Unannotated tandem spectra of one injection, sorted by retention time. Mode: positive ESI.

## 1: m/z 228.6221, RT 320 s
m/z 92.057/5;131.070/5;132.066/3;137.099/5;148.046/6;153.066/3;155.083/4;156.042/3;156.091/3;163.062/4;165.068/6;166.074/33;167.078/4;168.078/14;173.054/3;174.052/9;182.092/9;183.102/100;184.107/13;197.076/3;199.072/12;200.070/3.

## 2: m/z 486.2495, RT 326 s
m/z 83.086/2;146.058/10;159.066/2;160.076/2;164.072/4;170.091/1;185.116/4;197.079/1;198.091/12;199.090/2;209.022/1;212.105/6;213.112/100;214.115/13;215.123/2;256.130/3;274.140/9;275.143/2;486.248/2.

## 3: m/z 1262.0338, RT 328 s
m/z 169.095/29;217.082/46;226.119/22;229.114/26;235.090/33;243.134/29;258.143/36;259.094/54;282.177/31;348.174/23;411.221/61;470.184/24;487.202/22;516.264/100;567.201/31;568.205/20;613.240/22;714.375/21;726.333/30;839.413/30;857.436/33;970.500/26.

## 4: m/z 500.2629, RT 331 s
m/z 159.112/2;177.080/1;186.132/2;194.110/1;196.109/8;197.117/100;198.121/24;210.126/4;211.132/53;211.180/1;212.139/17;212.173/2;213.144/2;241.046/1;244.130/4;374.196/18;384.183/1;387.166/6;389.174/2;402.191/2;406.944/1;500.265/27.

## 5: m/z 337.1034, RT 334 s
m/z 87.044/33;137.095/42;140.913/29;170.991/30;171.039/32;174.992/28;191.877/27;197.133/30;199.868/30;271.235/27;275.724/30;298.802/34;319.180/28;335.220/100.

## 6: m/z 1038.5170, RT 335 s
m/z 120.082/22;136.074/29;173.127/28;201.123/22;240.133/53;243.109/39;254.148/21;361.184/52;474.264/60;509.210/76;509.714/29;565.750/33;566.266/27;587.350/37;622.300/33;688.398/100;689.399/45;741.858/30;801.478/76;802.484/20;914.568/26;1017.424/28.

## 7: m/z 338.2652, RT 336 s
m/z 113.026/5;123.054/5;131.083/4;143.088/4;172.011/5;179.965/4;188.097/4;191.160/5;194.959/4;210.080/4;220.895/4;229.032/4;230.120/5;237.108/4;244.180/4;245.152/4;251.037/4;293.089/4;298.125/5;299.168/5;336.255/7;338.266/100.

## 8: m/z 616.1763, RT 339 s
m/z 498.153/2;499.150/1;543.146/1;555.170/2;556.172/1;557.162/38;558.164/12;559.164/2;614.180/6;616.176/100.

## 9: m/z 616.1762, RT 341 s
m/z 498.149/3;499.150/1;543.143/1;544.150/1;555.168/3;556.169/1;557.162/46;558.165/16;559.169/3;614.181/7;616.175/100.

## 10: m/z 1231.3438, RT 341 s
m/z 120.081/9;136.078/8;138.053/9;184.069/9;187.108/6;242.185/6;246.086/6;338.264/17;509.211/9;567.200/7;571.178/16;572.194/7;597.160/6;613.177/6;614.179/6;615.167/100;616.172/47;688.429/8;701.820/8;914.573/6;1229.329/15;1231.343/50.

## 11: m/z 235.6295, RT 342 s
m/z 106.063/2;117.057/2;131.073/2;146.059/3;147.043/1;155.081/2;162.054/2;163.064/4;166.075/4;167.075/2;168.079/2;169.088/5;171.103/2;174.056/2;181.088/6;182.095/9;183.102/100;184.104/13;195.101/2;196.111/5;197.117/30;198.124/8.

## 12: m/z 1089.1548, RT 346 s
m/z 120.081/96;129.101/18;169.096/24;201.120/20;213.086/20;240.133/21;258.143/83;259.146/18;270.106/29;355.123/39;385.136/25;426.234/39;549.193/32;554.333/18;567.203/100;568.210/30;683.372/27;698.249/29;812.406/32;813.416/21;925.501/17;1039.549/21.

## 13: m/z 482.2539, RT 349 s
m/z 109.067/2;184.072/6;195.101/2;196.110/14;197.117/97;198.120/10;210.126/4;211.096/1;211.133/100;212.136/17;244.131/2;275.165/2;276.167/2;277.179/3;278.182/2;322.099/2;406.179/2;438.263/2;464.236/2;465.188/2;467.228/8;482.253/49.

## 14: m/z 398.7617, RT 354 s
m/z 115.960/6;124.999/6;145.047/8;161.986/7;163.012/14;184.071/13;216.974/6;233.072/6;280.129/9;295.191/9;296.294/45;296.331/6;297.299/15;319.196/33;321.204/8;331.216/11;337.202/100;337.286/6;338.208/16;339.219/11;349.222/10;355.216/21.

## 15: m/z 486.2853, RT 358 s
m/z 179.091/1;196.111/11;197.117/100;198.121/14;199.124/1;210.127/3;211.133/44;212.137/7;471.260/3;472.265/2;486.285/38.

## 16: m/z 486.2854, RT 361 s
m/z 182.090/1;196.111/4;197.117/100;198.120/16;199.125/2;210.129/2;211.133/92;212.138/28;213.143/2;359.170/1;466.254/1;469.246/4;470.251/2;471.257/1;484.269/58;486.279/11.

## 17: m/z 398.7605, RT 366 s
m/z 109.106/5;124.996/15;163.026/5;184.066/5;190.963/6;198.972/6;234.989/5;239.234/6;256.174/5;296.295/18;297.307/7;311.191/6;313.197/6;319.188/22;323.220/8;331.212/9;337.203/100;338.210/19;339.223/5;347.123/9;355.218/10;367.914/5.

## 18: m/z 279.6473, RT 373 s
m/z 86.097/9;104.108/21;118.922/9;125.001/76;136.932/18;146.997/8;149.014/11;154.942/14;162.947/17;165.009/7;166.063/14;167.026/8;172.952/15;179.020/7;180.958/16;181.027/23;184.073/100;185.075/9;190.963/37;198.969/20;216.979/53;240.100/24.

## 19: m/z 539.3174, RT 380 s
m/z 86.097/1;104.108/22;125.000/2;146.982/13;164.993/1;184.074/15;216.979/2;240.099/3;319.198/2;337.206/4;337.276/15;359.259/1;439.226/2;455.193/2;473.201/5;474.205/2;483.251/100;484.256/7;502.334/8;503.335/2;509.782/2;539.315/3.

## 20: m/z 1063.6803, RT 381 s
m/z 104.108/18;184.074/43;185.077/2;258.110/1;483.252/4;502.332/6;503.336/1;520.343/100;521.346/26;522.349/4;526.332/5;527.335/1;534.359/1;542.325/10;543.329/3;544.343/94;545.347/26;546.348/5;558.357/1;623.443/1;1061.661/1;1063.679/24.

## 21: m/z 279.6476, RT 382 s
m/z 104.105/32;112.990/11;125.000/35;130.999/7;133.101/11;136.929/19;149.015/11;154.943/19;162.949/16;167.024/9;172.954/18;180.955/14;181.029/7;184.073/100;190.962/51;192.956/10;198.970/19;208.968/10;216.978/47;228.975/20;234.989/8;246.989/7.

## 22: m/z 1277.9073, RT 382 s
m/z 86.100/2;104.107/6;184.073/100;185.076/7;186.080/1;198.086/2;483.251/1;502.333/3;520.342/43;521.345/12;522.350/2;534.358/2;542.322/4;756.556/1;758.573/36;759.580/15;760.591/7;761.581/1;780.554/2;781.569/1;1277.912/16.

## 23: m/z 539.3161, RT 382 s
m/z 104.108/24;121.109/1;146.982/19;147.985/1;159.013/1;176.990/2;179.146/2;184.073/8;240.104/2;258.109/2;319.193/4;337.203/2;337.275/12;419.257/1;439.222/2;473.194/3;478.327/2;483.250/100;484.258/9;491.206/1;502.357/1;509.776/1.

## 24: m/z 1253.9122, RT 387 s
m/z 184.074/100;185.078/5;186.077/1;198.090/1;478.331/1;496.343/24;497.347/6;518.324/3;758.574/21;759.579/10;760.584/4;1253.912/12.

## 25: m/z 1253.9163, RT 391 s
m/z 104.109/6;184.075/100;185.077/5;478.335/3;496.345/62;497.348/14;498.351/3;510.362/2;518.329/4;519.332/1;756.563/1;758.579/47;759.582/19;760.590/7;761.594/1;861.678/1;991.686/2;992.689/2;1010.657/2;1013.670/2;1014.672/1;1253.917/24.

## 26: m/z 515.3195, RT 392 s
m/z 86.098/2;104.108/26;146.983/14;176.995/1;184.075/3;198.969/2;216.980/5;240.101/2;313.276/25;314.279/2;334.963/2;415.225/3;419.258/1;437.202/1;449.202/2;459.253/100;460.257/6;478.263/2;478.334/9;479.339/3;485.781/3;515.319/3.

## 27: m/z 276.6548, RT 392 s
m/z 86.099/13;104.109/42;112.992/19;118.919/18;130.023/13;136.933/28;149.014/22;162.949/45;167.022/33;172.953/18;180.962/16;184.075/100;185.077/19;190.965/49;198.971/39;208.973/20;210.966/21;216.980/70;228.980/30;234.987/14;240.030/26;258.041/15.

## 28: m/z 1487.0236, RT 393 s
m/z 104.109/4;184.075/7;478.335/4;496.346/100;497.349/26;498.351/4;510.362/2;599.446/3;600.451/1;991.684/59;992.688/31;993.692/9;994.695/2;1487.025/1.

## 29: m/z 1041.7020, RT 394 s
m/z 104.109/14;184.075/39;185.077/2;258.113/1;478.335/6;479.340/1;496.345/100;497.349/24;498.351/4;510.363/1;518.329/1;528.352/5;529.354/1;546.362/96;547.365/25;548.369/4;560.378/1;599.448/1;649.463/1;1041.701/27.

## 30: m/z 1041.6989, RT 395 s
m/z 104.108/26;184.074/63;185.075/5;258.108/2;459.251/8;478.333/7;485.262/4;496.344/100;497.349/22;498.348/3;518.327/18;519.331/6;522.359/8;523.367/2;528.349/7;544.344/10;545.345/3;546.361/89;547.363/25;548.369/6;1039.674/3;1041.698/19.

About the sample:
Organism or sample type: Mus musculus
Instrument: impact
Material: caecum tissue
Method: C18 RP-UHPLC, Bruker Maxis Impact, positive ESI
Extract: methanol-water (1:1)
Health: colorectal cancer
Title: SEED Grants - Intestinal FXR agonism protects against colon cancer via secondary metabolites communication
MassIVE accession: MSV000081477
